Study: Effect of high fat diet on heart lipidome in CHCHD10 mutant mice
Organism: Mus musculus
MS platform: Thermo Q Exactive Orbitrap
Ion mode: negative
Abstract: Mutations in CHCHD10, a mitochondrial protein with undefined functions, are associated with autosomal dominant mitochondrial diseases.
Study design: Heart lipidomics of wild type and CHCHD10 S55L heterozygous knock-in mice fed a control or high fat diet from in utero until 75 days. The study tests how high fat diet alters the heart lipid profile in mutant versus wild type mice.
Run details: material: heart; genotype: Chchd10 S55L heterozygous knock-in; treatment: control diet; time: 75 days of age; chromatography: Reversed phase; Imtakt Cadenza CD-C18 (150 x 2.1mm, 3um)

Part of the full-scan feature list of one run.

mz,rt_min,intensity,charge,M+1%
1532.9346,22.56,1.0e5,-,-
309.1709,22.56,6.8e4,-,-
1537.9281,22.56,6.0e4,-,-
779.5987,22.58,1.5e5,1,67
1447.5088,22.58,1.4e5,-,-
1485.9103,22.58,1.3e5,1,102
1546.8791,22.58,8.9e4,1,104
710.4719,22.58,8.4e4,2,114
760.7639,22.58,7.9e4,-,-
1448.8174,22.60,4.9e5,3,164
665.6206,22.60,4.4e5,-,-
362.2452,22.60,3.9e5,-,-
361.9944,22.60,3.8e5,-,-
1447.6675,22.60,1.7e5,-,-
1448.2585,22.60,1.5e5,-,-
362.1195,22.60,1.0e5,-,-
1475.4221,22.60,8.4e4,-,-
1561.9330,22.60,7.4e4,-,-
362.3705,22.60,5.9e4,-,-
1447.7206,22.61,3.2e5,2,122
1450.8208,22.61,9.4e4,-,-
361.8725,22.61,6.9e4,-,-
297.2433,22.61,6.0e4,-,-
1105.1901,22.63,2.9e5,2,118
1432.9370,22.63,9.3e4,-,-
748.4865,22.63,8.3e4,-,-
1404.9057,22.63,6.0e4,-,-
830.5916,22.65,6.1e5,-,-
831.4585,22.65,5.8e5,1,42
736.4873,22.65,3.3e5,2,69
766.5393,22.65,3.1e5,-,-
832.6068,22.65,2.6e5,-,-
742.5389,22.65,2.0e5,1,47
791.5426,22.65,1.2e5,-,-
1448.3137,22.65,8.3e4,-,-
849.4697,22.65,7.8e4,1,43
582.5293,22.65,6.8e4,-,-
233.1547,22.67,1.2e5,-,-
1409.9523,22.69,1.0e5,-,-
368.4980,22.69,6.4e4,-,-
